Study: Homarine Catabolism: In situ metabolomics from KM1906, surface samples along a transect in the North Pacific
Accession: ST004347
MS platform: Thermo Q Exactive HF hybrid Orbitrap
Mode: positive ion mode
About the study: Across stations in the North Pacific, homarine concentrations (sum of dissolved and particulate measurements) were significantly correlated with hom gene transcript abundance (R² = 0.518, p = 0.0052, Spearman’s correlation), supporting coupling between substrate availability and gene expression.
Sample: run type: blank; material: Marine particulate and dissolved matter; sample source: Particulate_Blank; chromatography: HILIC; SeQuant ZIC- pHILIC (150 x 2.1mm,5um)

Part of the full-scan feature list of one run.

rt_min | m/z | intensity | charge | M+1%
13.49 | 501.914 | 5.5e4 | - | -
13.49 | 544.939 | 3.2e4 | - | -
13.49 | 125.091 | 3.1e4 | - | -
13.49 | 144.139 | 3.1e4 | - | -
13.49 | 396.037 | 2.4e4 | - | -
13.51 | 437.997 | 8.4e4 | - | -
13.51 | 411.989 | 3.6e4 | - | -
13.51 | 499.952 | 3.4e4 | - | -
13.51 | 142.123 | 3.4e4 | - | -
13.51 | 172.116 | 2.9e4 | - | -
13.51 | 173.081 | 2.4e4 | - | -
13.51 | 350.017 | 2.4e4 | - | -
13.52 | 202.040 | 2.3e4 | - | -
13.52 | 110.060 | 2.3e4 | - | -
13.52 | 184.075 | 2.3e4 | - | -
13.54 | 183.033 | 3.3e4 | - | -
13.55 | 254.999 | 4.1e4 | - | -
13.55 | 242.223 | 2.4e4 | - | -
13.57 | 141.014 | 3.2e4 | - | -
13.57 | 327.001 | 2.9e4 | - | -
13.57 | 229.199 | 2.4e4 | - | -
13.57 | 122.687 | 2.3e4 | - | -
13.58 | 184.029 | 1.0e5 | - | -
13.58 | 122.097 | 2.5e4 | - | -
13.60 | 239.985 | 8.5e4 | - | -
13.60 | 120.973 | 4.8e4 | - | -
13.60 | 119.036 | 3.1e4 | - | -
13.60 | 134.999 | 2.6e4 | - | -
13.61 | 216.006 | 6.4e4 | - | -
13.61 | 118.123 | 3.5e4 | - | -
13.61 | 130.086 | 3.3e4 | - | -
13.61 | 211.097 | 3.1e4 | - | -
13.61 | 88.051 | 2.4e4 | - | -
13.63 | 80.980 | 3.5e4 | - | -
13.63 | 240.986 | 3.1e4 | - | -
13.63 | 247.961 | 2.9e4 | - | -
13.63 | 219.990 | 2.8e4 | - | -
13.63 | 145.934 | 2.7e4 | - | -
13.63 | 456.959 | 2.5e4 | - | -
13.64 | 185.026 | 6.2e4 | - | -
13.64 | 180.073 | 4.6e4 | - | -
13.66 | 140.067 | 3.2e4 | - | -
13.66 | 157.134 | 2.9e4 | - | -
13.66 | 142.996 | 2.6e4 | - | -
13.66 | 523.897 | 2.5e4 | - | -
13.66 | 492.324 | 2.4e4 | - | -
13.67 | 126.035 | 4.1e4 | - | -
13.67 | 267.976 | 3.9e4 | - | -
13.67 | 236.953 | 3.1e4 | - | -
13.67 | 360.181 | 3.1e4 | - | -
13.67 | 355.935 | 2.8e4 | - | -
13.67 | 230.065 | 2.3e4 | - | -
13.69 | 142.002 | 9.9e4 | - | -
13.69 | 141.005 | 9.4e4 | - | -
13.72 | 73.532 | 9.6e4 | - | -
13.72 | 125.020 | 7.2e4 | - | -
13.72 | 242.020 | 5.4e4 | - | -
13.72 | 122.970 | 3.0e4 | - | -
13.73 | 647.884 | 3.1e4 | - | -
13.73 | 432.047 | 3.1e4 | - | -
13.73 | 284.197 | 2.6e4 | - | -
13.73 | 170.118 | 2.3e4 | - | -
13.73 | 97.001 | 2.3e4 | - | -
13.75 | 284.988 | 8.7e4 | - | -
13.75 | 416.979 | 3.7e4 | - | -
13.75 | 99.041 | 3.1e4 | - | -
13.75 | 106.038 | 2.8e4 | - | -
13.75 | 98.985 | 2.6e4 | - | -
13.75 | 167.107 | 2.4e4 | - | -
13.76 | 215.019 | 3.1e4 | - | -
13.76 | 302.999 | 2.8e4 | - | -
13.76 | 192.062 | 2.7e4 | - | -
13.76 | 169.122 | 2.5e4 | - | -
13.78 | 99.988 | 2.4e4 | - | -
13.79 | 233.981 | 5.9e4 | - | -
13.79 | 232.984 | 5.4e4 | - | -
13.79 | 223.021 | 2.8e4 | - | -
13.79 | 115.557 | 2.5e4 | - | -
13.81 | 414.981 | 7.3e4 | - | -
13.81 | 271.274 | 4.4e4 | - | -
13.81 | 230.140 | 3.2e4 | - | -
13.81 | 217.006 | 3.1e4 | - | -
13.81 | 201.001 | 3.1e4 | - | -
13.81 | 122.687 | 3.0e4 | - | -
13.81 | 151.097 | 2.6e4 | - | -
13.81 | 199.053 | 2.4e4 | - | -
13.81 | 192.954 | 2.4e4 | - | -
13.81 | 103.087 | 2.3e4 | - | -
13.82 | 396.971 | 6.2e4 | - | -
13.82 | 212.986 | 3.9e4 | - | -
13.82 | 140.143 | 2.3e4 | - | -
13.82 | 100.040 | 2.3e4 | - | -
13.84 | 190.957 | 8.8e4 | - | -
13.84 | 85.051 | 4.5e4 | - | -
13.84 | 110.072 | 4.3e4 | - | -
13.84 | 159.022 | 4.2e4 | - | -
13.84 | 101.028 | 3.9e4 | - | -
13.84 | 648.886 | 2.9e4 | - | -
13.85 | 398.968 | 2.9e4 | - | -
13.85 | 523.896 | 2.8e4 | - | -
13.85 | 138.055 | 2.7e4 | - | -
13.85 | 141.074 | 2.3e4 | - | -
13.87 | 104.908 | 4.3e4 | - | -
13.87 | 76.076 | 4.1e4 | - | -
13.87 | 96.056 | 4.1e4 | - | -
13.87 | 142.996 | 3.0e4 | - | -
13.87 | 86.097 | 2.7e4 | - | -
13.87 | 234.134 | 2.7e4 | - | -
13.87 | 304.248 | 2.5e4 | - | -
13.87 | 227.024 | 2.5e4 | - | -
13.87 | 145.986 | 2.3e4 | - | -
13.88 | 159.016 | 1.0e5 | - | -
13.88 | 165.064 | 9.6e4 | - | -
13.88 | 77.039 | 5.8e4 | - | -
13.88 | 253.965 | 4.5e4 | - | -
13.88 | 394.007 | 3.8e4 | - | -
13.88 | 272.143 | 2.6e4 | - | -
13.88 | 73.066 | 2.5e4 | - | -
13.90 | 70.041 | 2.7e4 | - | -
13.90 | 108.045 | 2.3e4 | - | -
13.91 | 171.960 | 6.9e4 | - | -
13.91 | 120.056 | 4.4e4 | - | -
13.91 | 101.028 | 4.3e4 | - | -
13.93 | 375.116 | 2.5e4 | - | -
13.93 | 99.067 | 2.4e4 | - | -
13.95 | 114.956 | 1.0e5 | - | -
13.95 | 340.083 | 3.3e4 | - | -
13.96 | 176.026 | 5.9e4 | - | -
13.96 | 120.033 | 4.5e4 | - | -
13.96 | 159.065 | 2.8e4 | - | -
13.98 | 282.970 | 8.2e4 | - | -
13.98 | 134.999 | 3.6e4 | - | -
13.98 | 130.086 | 3.1e4 | - | -
13.98 | 248.170 | 2.6e4 | - | -
13.99 | 450.948 | 4.0e4 | - | -
13.99 | 85.077 | 3.8e4 | - | -
13.99 | 262.050 | 3.4e4 | - | -
14.01 | 83.536 | 7.5e4 | - | -
14.01 | 241.943 | 5.0e4 | - | -
14.01 | 473.964 | 4.7e4 | - | -
14.02 | 468.905 | 5.5e4 | - | -
14.02 | 95.019 | 3.7e4 | - | -
14.02 | 136.062 | 3.5e4 | - | -
14.02 | 159.062 | 3.3e4 | - | -
14.04 | 334.090 | 5.6e4 | - | -
14.04 | 336.123 | 5.4e4 | - | -
14.04 | 199.054 | 3.2e4 | - | -
14.05 | 183.953 | 2.7e4 | - | -
14.05 | 183.033 | 2.6e4 | - | -
14.07 | 215.081 | 8.4e4 | - | -
14.07 | 301.978 | 3.4e4 | - | -
14.07 | 199.169 | 3.3e4 | - | -
14.07 | 83.039 | 3.2e4 | - | -
14.07 | 208.128 | 2.8e4 | - | -
14.08 | 360.181 | 3.9e4 | - | -
14.08 | 142.939 | 3.9e4 | - | -
14.08 | 211.062 | 3.2e4 | - | -
14.09 | 336.326 | 4.6e4 | - | -
14.09 | 198.185 | 3.3e4 | - | -
14.09 | 492.324 | 3.1e4 | - | -
14.09 | 184.075 | 2.6e4 | - | -
14.11 | 216.096 | 7.7e4 | - | -
14.11 | 535.896 | 3.7e4 | - | -
14.11 | 234.185 | 3.3e4 | - | -
14.11 | 85.052 | 2.7e4 | - | -
14.11 | 108.081 | 2.3e4 | - | -
14.13 | 697.912 | 9.2e4 | - | -
14.13 | 381.971 | 6.9e4 | - | -
14.13 | 227.249 | 5.1e4 | - | -
14.13 | 585.862 | 4.3e4 | - | -
14.13 | 463.926 | 4.2e4 | - | -
14.13 | 364.962 | 4.0e4 | - | -
14.13 | 297.898 | 3.8e4 | - | -
14.13 | 305.979 | 3.0e4 | - | -
14.13 | 584.814 | 2.9e4 | - | -
14.13 | 74.531 | 2.7e4 | - | -
14.13 | 229.199 | 2.4e4 | - | -
14.14 | 385.935 | 9.8e4 | - | -
14.14 | 510.847 | 9.0e4 | - | -
14.14 | 243.978 | 7.1e4 | - | -
14.14 | 220.024 | 7.0e4 | - | -
14.14 | 251.985 | 5.4e4 | - | -
14.14 | 395.952 | 3.1e4 | - | -
14.14 | 240.143 | 3.0e4 | - | -
14.14 | 172.116 | 2.9e4 | - | -
14.14 | 353.056 | 2.8e4 | - | -
14.14 | 222.967 | 2.7e4 | - | -
14.14 | 108.045 | 2.6e4 | - | -
14.16 | 144.138 | 3.7e4 | - | -
14.16 | 411.989 | 3.7e4 | - | -
14.16 | 269.926 | 3.6e4 | - | -
14.16 | 163.968 | 3.2e4 | - | -
14.16 | 470.901 | 3.0e4 | - | -
14.17 | 135.024 | 1.0e5 | - | -
14.17 | 379.938 | 6.6e4 | - | -
14.17 | 625.841 | 4.7e4 | - | -
14.17 | 469.920 | 4.3e4 | - | -
14.17 | 259.956 | 4.0e4 | - | -
14.17 | 568.836 | 4.0e4 | - | -
14.17 | 205.998 | 4.0e4 | - | -
14.17 | 101.108 | 3.8e4 | - | -
14.17 | 270.975 | 3.3e4 | - | -
14.17 | 134.026 | 2.6e4 | - | -
14.17 | 324.932 | 2.3e4 | - | -
14.18 | 370.939 | 8.1e4 | - | -
14.18 | 436.879 | 7.0e4 | - | -
14.18 | 683.830 | 4.7e4 | - | -
14.18 | 702.860 | 4.5e4 | - | -
14.18 | 499.825 | 4.0e4 | - | -
14.18 | 181.979 | 3.7e4 | - | -
14.18 | 387.933 | 3.0e4 | - | -
14.18 | 471.882 | 2.6e4 | - | -
14.18 | 274.933 | 2.6e4 | - | -
14.18 | 60.067 | 2.6e4 | - | -
14.20 | 448.900 | 1.0e5 | - | -
14.20 | 340.945 | 9.2e4 | - | -
14.20 | 478.010 | 8.9e4 | - | -
14.20 | 596.898 | 7.5e4 | - | -
14.20 | 322.935 | 6.4e4 | - | -
14.20 | 280.958 | 4.4e4 | - | -
14.20 | 206.991 | 4.3e4 | - | -
14.20 | 240.957 | 4.0e4 | - | -
14.20 | 398.911 | 3.8e4 | - | -
14.20 | 483.899 | 3.4e4 | - | -
14.20 | 512.843 | 3.3e4 | - | -
14.20 | 419.316 | 2.8e4 | - | -
14.20 | 498.863 | 2.7e4 | - | -
14.22 | 310.953 | 7.6e4 | - | -
14.22 | 700.863 | 7.0e4 | - | -
14.22 | 369.943 | 5.4e4 | - | -
14.22 | 195.088 | 5.4e4 | - | -
14.22 | 262.985 | 4.9e4 | - | -
14.22 | 264.014 | 4.5e4 | - | -
14.22 | 551.873 | 4.5e4 | - | -
14.22 | 404.987 | 4.1e4 | - | -
14.22 | 369.956 | 3.7e4 | - | -
14.22 | 356.922 | 3.5e4 | - | -
14.22 | 109.102 | 3.3e4 | - | -
14.22 | 570.834 | 3.1e4 | - | -
14.22 | 157.134 | 3.0e4 | - | -
14.22 | 699.908 | 2.8e4 | - | -
14.22 | 397.949 | 2.7e4 | - | -
14.22 | 264.032 | 2.6e4 | - | -
14.23 | 810.908 | 1.0e5 | - | -
14.23 | 367.959 | 1.0e5 | - | -
14.23 | 197.992 | 7.5e4 | - | -
14.23 | 250.018 | 5.4e4 | - | -
14.23 | 83.039 | 3.9e4 | - | -
14.23 | 142.048 | 3.7e4 | - | -
14.23 | 295.988 | 3.6e4 | - | -
14.23 | 364.945 | 3.1e4 | - | -
14.23 | 101.028 | 3.1e4 | - | -
14.23 | 367.971 | 2.9e4 | - | -
14.25 | 304.978 | 1.0e5 | - | -
14.25 | 407.936 | 9.1e4 | - | -
14.25 | 244.975 | 7.8e4 | - | -
14.25 | 511.896 | 7.8e4 | - | -
14.25 | 295.976 | 7.1e4 | - | -
14.25 | 416.080 | 6.0e4 | - | -
14.25 | 543.904 | 5.8e4 | - | -
14.25 | 205.994 | 5.0e4 | - | -
14.25 | 290.269 | 4.7e4 | - | -
14.25 | 812.905 | 4.7e4 | - | -
14.25 | 235.951 | 4.0e4 | - | -
14.25 | 354.942 | 3.5e4 | - | -
14.25 | 105.034 | 3.5e4 | - | -
14.25 | 104.050 | 3.4e4 | - | -
14.25 | 251.916 | 3.0e4 | - | -
14.26 | 252.977 | 7.6e4 | - | -
14.26 | 220.971 | 7.0e4 | - | -
14.26 | 294.938 | 5.9e4 | - | -
14.26 | 472.879 | 5.2e4 | - | -
14.26 | 707.998 | 4.9e4 | - | -
14.26 | 190.050 | 4.8e4 | - | -
14.26 | 74.033 | 3.2e4 | - | -
14.26 | 162.972 | 3.1e4 | - | -
14.28 | 593.004 | 8.6e4 | - | -
14.28 | 581.921 | 7.1e4 | - | -
14.28 | 461.928 | 6.3e4 | - | -
14.28 | 609.863 | 5.5e4 | - | -
14.28 | 585.875 | 4.5e4 | - | -
14.28 | 711.892 | 4.4e4 | - | -
14.28 | 428.910 | 4.3e4 | - | -
14.28 | 338.912 | 3.6e4 | - | -
14.28 | 516.851 | 2.9e4 | - | -
14.28 | 183.953 | 2.5e4 | - | -
14.29 | 400.912 | 8.6e4 | - | -
14.29 | 299.931 | 6.0e4 | - | -
14.29 | 343.296 | 5.9e4 | - | -
14.29 | 201.963 | 5.3e4 | - | -
14.29 | 240.142 | 4.4e4 | - | -
14.29 | 141.005 | 4.3e4 | - | -
14.29 | 423.899 | 4.3e4 | - | -
14.29 | 98.985 | 4.0e4 | - | -
14.29 | 235.939 | 3.7e4 | - | -
14.29 | 353.056 | 3.7e4 | - | -
14.29 | 180.982 | 3.6e4 | - | -
14.29 | 450.896 | 3.4e4 | - | -
14.29 | 342.942 | 3.2e4 | - | -
14.29 | 179.010 | 2.9e4 | - | -
14.29 | 181.048 | 2.8e4 | - | -
14.29 | 85.052 | 2.6e4 | - | -
14.31 | 327.994 | 8.8e4 | - | -
14.31 | 350.965 | 8.5e4 | - | -
14.31 | 281.920 | 7.7e4 | - | -
14.31 | 225.980 | 5.0e4 | - | -
14.31 | 365.958 | 4.9e4 | - | -
14.31 | 598.893 | 4.8e4 | - | -
14.31 | 468.923 | 4.4e4 | - | -
14.31 | 368.906 | 4.3e4 | - | -
14.31 | 341.946 | 4.2e4 | - | -
14.31 | 492.325 | 4.1e4 | - | -
14.31 | 306.975 | 4.1e4 | - | -
14.31 | 241.004 | 3.7e4 | - | -
14.31 | 323.057 | 3.6e4 | - | -
14.31 | 611.860 | 3.3e4 | - | -
14.31 | 338.924 | 3.0e4 | - | -
14.31 | 279.961 | 2.3e4 | - | -
14.32 | 116.071 | 5.0e4 | - | -
14.32 | 261.989 | 4.2e4 | - | -
14.34 | 477.906 | 6.3e4 | - | -
14.34 | 513.893 | 5.0e4 | - | -
14.34 | 655.832 | 3.6e4 | - | -
14.34 | 234.134 | 3.6e4 | - | -
14.34 | 167.154 | 3.4e4 | - | -
14.34 | 101.028 | 2.5e4 | - | -
14.34 | 212.165 | 2.3e4 | - | -
14.35 | 99.532 | 6.4e4 | - | -
14.35 | 227.252 | 5.0e4 | - | -
14.35 | 73.066 | 2.7e4 | - | -
14.37 | 302.014 | 4.0e4 | - | -
14.37 | 230.140 | 3.8e4 | - | -
14.37 | 512.879 | 3.6e4 | - | -
14.37 | 242.990 | 3.6e4 | - | -
14.37 | 223.012 | 3.6e4 | - | -
14.37 | 411.990 | 2.9e4 | - | -
14.37 | 172.097 | 2.9e4 | - | -
14.38 | 349.969 | 9.3e4 | - | -
14.38 | 261.997 | 5.9e4 | - | -
14.38 | 286.967 | 5.4e4 | - | -
14.38 | 305.979 | 3.5e4 | - | -
14.38 | 199.054 | 3.3e4 | - | -
14.38 | 301.979 | 2.9e4 | - | -
14.38 | 340.084 | 2.6e4 | - | -
14.38 | 300.983 | 2.6e4 | - | -
14.38 | 105.074 | 2.5e4 | - | -
14.38 | 381.935 | 2.5e4 | - | -
14.40 | 516.851 | 3.3e4 | - | -
14.41 | 215.081 | 6.7e4 | - | -
14.41 | 266.006 | 3.4e4 | - | -
14.41 | 115.558 | 3.0e4 | - | -
14.43 | 226.976 | 5.9e4 | - | -
14.43 | 198.185 | 4.2e4 | - | -
14.43 | 142.939 | 3.8e4 | - | -
14.43 | 343.154 | 3.6e4 | - | -
14.43 | 115.060 | 3.0e4 | - | -
14.43 | 198.149 | 2.7e4 | - | -
14.43 | 343.971 | 2.5e4 | - | -
14.45 | 442.884 | 5.3e4 | - | -
14.45 | 98.097 | 3.0e4 | - | -
14.48 | 450.949 | 4.8e4 | - | -
14.48 | 101.028 | 4.1e4 | - | -
14.48 | 341.994 | 4.0e4 | - | -
14.48 | 383.400 | 3.9e4 | - | -
14.48 | 357.972 | 2.6e4 | - | -
14.48 | 89.060 | 2.4e4 | - | -
14.48 | 360.181 | 2.4e4 | - | -
14.49 | 230.065 | 3.1e4 | - | -
14.49 | 475.962 | 3.1e4 | - | -
14.49 | 284.967 | 2.8e4 | - | -
14.49 | 344.916 | 2.7e4 | - | -
14.51 | 312.041 | 4.9e4 | - | -
14.51 | 236.074 | 3.2e4 | - | -
14.51 | 283.971 | 3.0e4 | - | -
14.52 | 282.970 | 8.4e4 | - | -
14.52 | 123.396 | 3.0e4 | - | -
14.52 | 122.687 | 2.8e4 | - | -
14.54 | 142.002 | 9.6e4 | - | -
14.54 | 241.943 | 4.8e4 | - | -
14.54 | 199.054 | 2.7e4 | - | -
14.55 | 217.107 | 7.6e4 | - | -
14.55 | 473.964 | 5.3e4 | - | -
14.55 | 230.248 | 3.0e4 | - | -
14.55 | 230.085 | 2.6e4 | - | -
14.55 | 215.019 | 2.5e4 | - | -
14.55 | 191.164 | 2.5e4 | - | -
14.55 | 153.033 | 2.3e4 | - | -
14.57 | 142.048 | 4.7e4 | - | -
14.57 | 397.972 | 3.5e4 | - | -
14.57 | 99.041 | 3.3e4 | - | -
14.57 | 60.067 | 2.7e4 | - | -
14.58 | 242.996 | 3.0e4 | - | -
14.58 | 183.036 | 2.8e4 | - | -
14.58 | 137.056 | 2.6e4 | - | -
14.58 | 188.128 | 2.4e4 | - | -
14.58 | 74.033 | 2.4e4 | - | -
14.60 | 83.018 | 7.6e4 | - | -
14.60 | 272.143 | 3.2e4 | - | -
14.60 | 183.034 | 3.1e4 | - | -
14.60 | 120.056 | 2.9e4 | - | -
